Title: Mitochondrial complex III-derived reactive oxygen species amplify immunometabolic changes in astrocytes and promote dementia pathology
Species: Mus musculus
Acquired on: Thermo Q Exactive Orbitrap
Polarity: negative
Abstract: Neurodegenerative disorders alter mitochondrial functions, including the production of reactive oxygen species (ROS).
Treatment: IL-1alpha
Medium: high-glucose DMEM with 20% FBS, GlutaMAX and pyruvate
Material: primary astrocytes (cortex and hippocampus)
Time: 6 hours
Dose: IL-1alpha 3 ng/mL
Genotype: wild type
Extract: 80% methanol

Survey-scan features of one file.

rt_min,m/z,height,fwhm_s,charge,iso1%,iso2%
14.74,565.967,4.3e4,13,-,-,-
14.76,372.970,2.9e5,23,1,16,-
14.76,293.997,1.7e5,19,-,-,-
14.76,184.954,9.4e4,20,-,-,-
14.76,371.974,7.8e4,19,-,-,-
14.76,217.016,5.0e4,24,-,-,-
14.76,139.051,4.4e4,271,-,-,-
14.76,330.952,4.0e4,19,-,-,-
14.78,290.945,8.7e4,20,-,-,-
14.78,106.041,6.3e4,32,-,-,-
14.78,254.999,5.1e4,20,-,-,-
14.81,168.999,4.1e5,17,1,11,15
14.81,310.966,2.0e5,18,1,14,-
14.81,430.924,7.0e4,17,-,-,-
14.81,213.001,6.4e4,17,-,-,-
14.81,177.078,4.8e4,208,-,-,-
14.81,229.020,4.0e4,19,-,-,-
14.83,87.009,5.8e5,258,-,-,-
14.83,190.952,6.7e4,11,-,-,-
14.83,506.919,5.6e4,15,-,-,-
14.83,191.092,5.4e4,11,-,-,-
14.85,112.012,1.1e5,26,-,-,-
14.85,310.978,1.1e5,19,-,-,-
14.85,332.948,9.7e4,21,-,-,-
14.85,191.034,6.8e4,24,-,-,-
14.87,408.942,1.0e5,18,-,-,-
14.87,408.955,3.9e4,18,-,-,-
14.89,85.029,3.0e5,19,-,-,-
14.89,191.027,2.7e5,27,-,-,-
14.89,217.003,8.9e4,31,-,-,-
14.91,268.997,7.4e4,17,-,-,-
14.93,225.999,6.1e4,19,-,-,-
14.93,356.861,4.9e4,57,-,-,-
14.93,360.970,4.5e4,31,-,-,-
14.96,412.882,7.2e4,76,-,-,-
15.00,314.905,2.6e5,81,-,-,-
15.00,412.869,1.4e5,54,-,-,-
15.00,368.999,6.4e4,25,-,-,-
15.02,216.928,4.9e5,88,-,-,-
15.02,159.114,4.8e5,22,1,9,-
